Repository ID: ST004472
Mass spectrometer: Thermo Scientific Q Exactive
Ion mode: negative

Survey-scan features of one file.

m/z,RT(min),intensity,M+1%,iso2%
445.143,4.49,3.2e5,-,-
106.041,4.49,1.2e5,-,-
70.946,4.50,7.6e5,-,-
71.013,4.50,3.7e5,-,-
206.020,4.50,1.2e5,-,-
72.943,4.51,6.9e5,-,-
101.024,4.51,3.7e5,-,-
85.999,4.51,6.5e5,-,-
115.040,4.51,2.1e5,-,-
70.946,4.52,9.1e5,-,-
73.029,4.52,6.8e5,-,-
219.175,4.52,1.7e5,-,-
141.017,4.53,5.0e5,-,-
405.911,4.55,8.8e5,30,-
117.019,4.55,3.9e5,-,-
85.999,4.55,7.1e5,-,-
71.013,4.55,3.9e5,-,-
87.045,4.55,3.6e5,-,-
115.040,4.55,2.1e5,-,-
978.268,4.55,1.8e5,-,-
134.047,4.56,3.7e5,5,-
405.898,4.57,6.4e5,-,-
122.033,4.58,1.5e5,-,-
403.152,4.58,1.4e5,-,-
401.153,4.58,4.8e5,-,-
117.019,4.60,4.1e5,-,-
101.024,4.60,3.3e5,-,-
402.158,4.61,1.2e5,-,-
115.040,4.62,2.4e5,-,-
977.274,4.62,1.6e5,-,-
405.912,4.63,6.3e5,28,-
143.107,4.63,5.4e5,-,-
478.120,4.63,3.8e5,-,-
71.013,4.63,3.8e5,-,-
138.019,4.63,3.4e5,-,-
405.906,4.64,7.7e5,23,4
406.908,4.64,2.3e5,15,-
407.425,4.64,1.3e5,-,-
975.277,4.64,1.3e5,-,-
157.123,4.64,5.4e5,-,-
